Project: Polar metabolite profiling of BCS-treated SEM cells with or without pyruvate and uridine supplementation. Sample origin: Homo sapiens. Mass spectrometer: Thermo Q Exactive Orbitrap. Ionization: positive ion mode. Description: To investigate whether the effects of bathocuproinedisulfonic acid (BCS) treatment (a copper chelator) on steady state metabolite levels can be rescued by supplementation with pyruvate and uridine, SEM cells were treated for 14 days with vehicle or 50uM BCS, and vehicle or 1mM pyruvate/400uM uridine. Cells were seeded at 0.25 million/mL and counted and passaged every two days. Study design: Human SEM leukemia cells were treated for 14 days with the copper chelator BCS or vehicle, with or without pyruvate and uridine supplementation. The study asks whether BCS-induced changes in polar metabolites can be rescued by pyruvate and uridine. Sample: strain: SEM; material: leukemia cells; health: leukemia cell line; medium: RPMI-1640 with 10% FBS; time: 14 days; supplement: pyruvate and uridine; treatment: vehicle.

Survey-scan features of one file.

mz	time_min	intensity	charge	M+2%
412.106	12.03	8.5e4	-	-
365.080	12.03	6.3e4	-	-
522.922	12.03	6.2e4	-	-
968.935	12.03	6.0e4	-	-
985.963	12.03	5.4e4	-	-
530.032	12.03	5.1e4	-	-
566.921	12.03	4.7e4	-	-
604.920	12.03	4.2e4	-	-
364.097	12.05	3.9e5	1	-
523.970	12.05	3.3e5	1	-
384.075	12.05	3.2e5	1	-
444.029	12.05	2.5e5	1	-
563.945	12.05	1.9e5	-	-
990.910	12.05	1.6e5	1	-
97.026	12.05	9.9e4	-	-
561.965	12.05	6.3e4	-	-
830.670	12.05	5.0e4	-	-
300.200	12.05	4.5e4	-	-
564.994	12.05	4.3e4	-	-
71.085	12.05	4.2e4	-	-
114.066	12.05	4.2e4	-	-
528.925	12.08	9.6e4	-	-
569.950	12.08	6.1e4	-	-
705.789	12.08	4.9e4	-	-
544.941	12.08	4.4e4	-	-
618.193	12.10	1.4e5	-	-
175.180	12.10	9.2e4	-	-
405.006	12.10	8.9e4	-	-
152.056	12.10	4.8e4	-	-
307.076	12.10	4.8e4	-	-
277.200	12.10	4.6e4	-	-
389.031	12.13	1.8e5	-	-
370.095	12.13	1.1e5	-	-
705.933	12.13	1.1e5	-	-
709.641	12.13	1.1e5	-	-
417.968	12.13	9.3e4	-	-
310.007	12.13	9.0e4	-	-
621.438	12.13	7.2e4	-	-
243.026	12.13	5.1e4	-	-
439.936	12.13	4.4e4	-	-
384.293	12.13	3.9e4	-	-
618.067	12.15	1.4e5	-	-
698.965	12.15	8.1e4	-	-
292.981	12.15	5.9e4	-	-
618.444	12.15	5.5e4	-	-
372.033	12.15	5.4e4	-	-
264.071	12.15	4.3e4	-	-
375.051	12.15	4.3e4	-	-
87.104	12.15	3.8e4	-	-
274.040	12.15	3.8e4	-	-
89.079	12.15	3.7e4	-	-
710.071	12.18	2.9e5	-	-
297.055	12.18	1.4e5	-	-
256.030	12.18	1.2e5	-	-
236.998	12.18	8.9e4	-	-
422.034	12.18	5.8e4	-	-
289.979	12.18	5.0e4	-	-
993.901	12.21	1.0e5	-	-
621.312	12.21	5.8e4	-	-
341.001	12.21	5.6e4	-	-
455.022	12.21	5.4e4	-	-
413.994	12.21	4.4e4	-	-
215.016	12.23	4.7e5	1	-
828.084	12.23	2.7e5	-	-
706.076	12.23	1.6e5	-	-
710.500	12.23	8.3e4	-	-
621.563	12.23	8.3e4	-	-
828.752	12.23	8.2e4	-	-
435.977	12.23	5.2e4	-	-
230.989	12.23	4.9e4	-	-
709.928	12.26	2.8e5	-	-
828.418	12.26	2.0e5	-	-
827.917	12.26	1.9e5	3	-
827.749	12.26	9.4e4	-	-
706.362	12.26	8.3e4	-	-
706.505	12.26	7.1e4	-	-
621.187	12.26	5.4e4	-	-
823.924	12.26	5.3e4	-	-
240.142	12.26	5.0e4	-	-
250.050	12.26	3.9e4	-	-
606.082	12.28	9.5e4	-	-
823.422	12.28	7.6e4	3	-
830.502	12.28	5.8e4	-	-
112.049	12.28	5.0e4	-	-
243.964	12.31	4.3e5	1	-
385.045	12.31	1.6e5	1	-
304.022	12.31	1.5e5	-	-
993.499	12.31	1.3e5	-	-
345.048	12.31	1.2e5	1	-
993.299	12.31	1.0e5	1	-
823.589	12.31	8.9e4	2	-
483.973	12.31	7.2e4	-	-
322.033	12.31	4.1e4	-	-
987.906	12.31	3.7e4	-	-
505.958	12.33	4.9e5	-	-
709.784	12.33	2.3e5	-	-
993.700	12.33	1.3e5	-	-
507.960	12.33	7.8e4	-	-
259.938	12.33	7.6e4	-	-
830.586	12.33	7.1e4	-	-
706.648	12.33	5.0e4	-	-
543.958	12.33	4.5e4	-	-
292.987	12.33	4.4e4	-	-
189.159	12.36	2.7e5	1	-
319.999	12.36	2.5e5	1	-
505.973	12.36	1.2e5	-	-
278.973	12.36	1.1e5	-	-
284.991	12.36	9.2e4	-	-
176.139	12.36	8.8e4	-	-
546.987	12.36	8.0e4	-	-
271.005	12.36	6.6e4	-	-
994.101	12.36	6.1e4	-	-
464.938	12.36	6.0e4	-	-
830.419	12.36	5.8e4	3	-
521.936	12.36	5.6e4	-	-
477.967	12.36	4.7e4	-	-
296.984	12.36	4.6e4	-	-
286.979	12.36	4.5e4	-	-
210.100	12.36	4.0e4	-	-
710.214	12.38	2.1e5	-	-
234.076	12.38	2.0e5	-	-
527.940	12.38	7.8e4	-	-
361.038	12.38	7.7e4	-	-
387.041	12.38	6.7e4	-	-
499.949	12.38	6.5e4	-	-
993.098	12.38	5.0e4	-	-
361.026	12.38	4.1e4	-	-
988.307	12.38	4.0e4	-	-
988.106	12.38	3.7e4	-	-
710.357	12.41	1.5e5	-	-
383.020	12.41	5.9e4	-	-
522.986	12.41	4.9e4	-	-
378.064	12.41	4.0e4	-	-
160.075	12.43	3.8e4	-	-
147.076	12.46	1.9e5	-	-
306.092	12.46	1.1e5	-	-
243.054	12.46	9.9e4	-	-
132.065	12.46	9.3e4	-	-
328.073	12.46	7.3e4	-	-
221.003	12.49	9.7e4	-	-
112.050	12.49	8.3e4	-	-
621.438	12.49	4.7e4	-	-
370.095	12.49	4.6e4	-	-
218.987	12.49	4.4e4	-	-
191.139	12.49	4.3e4	-	-
185.092	12.49	4.2e4	-	-
115.086	12.54	2.7e5	-	-
70.065	12.54	7.0e4	-	-
708.505	12.54	3.9e4	-	-
402.085	12.56	7.2e4	-	-
407.041	12.56	5.0e4	-	-
286.116	12.56	3.6e4	-	-
191.127	12.61	7.6e4	-	-
369.247	12.64	1.4e5	1	-
431.382	12.64	4.0e4	-	-
424.100	12.66	1.2e5	-	-
584.135	12.66	5.3e4	-	-
142.948	12.72	4.4e4	-	-
174.112	12.72	3.8e4	-	-
144.102	12.79	2.1e5	-	-
161.128	12.82	5.2e5	1	-
175.144	12.95	4.9e4	-	-
405.007	12.97	1.0e5	-	-
598.066	12.97	7.9e4	-	-
422.034	12.97	4.0e4	-	-
830.587	12.97	3.9e4	-	-
561.941	13.00	5.8e4	-	-
603.022	13.00	4.3e4	-	-
567.943	13.00	4.1e4	-	-
545.964	13.03	1.7e5	1	-
586.991	13.03	8.3e4	1	-
190.049	13.03	7.4e4	-	-
243.158	13.03	3.6e4	-	-
563.974	13.05	8.6e4	-	-
830.335	13.05	5.9e4	-	-
562.990	13.05	4.9e4	-	-
368.080	13.05	4.0e4	-	-
152.056	13.08	7.3e4	-	-
621.438	13.10	3.7e4	-	-
366.064	13.13	4.0e4	-	-
545.982	13.18	4.0e4	-	-
830.503	13.18	4.0e4	-	-
127.061	13.31	4.4e4	-	-
988.816	13.41	4.7e4	-	-
988.876	13.41	4.2e4	-	-
212.149	13.49	4.6e4	-	-
199.091	13.54	8.1e4	-	-
177.108	13.54	4.6e4	-	-
988.580	13.54	3.9e4	-	-
191.076	13.54	3.6e4	-	-
90.094	13.60	9.6e4	-	-
347.070	13.60	6.5e4	-	-
136.100	13.62	1.0e5	-	-
137.116	13.62	9.0e4	-	-
154.130	13.62	5.8e4	-	-
154.123	13.65	2.3e5	-	-
476.194	13.65	1.9e5	-	-
276.070	13.65	1.9e5	-	-
246.180	13.65	1.8e5	-	-
286.055	13.65	1.8e5	-	-
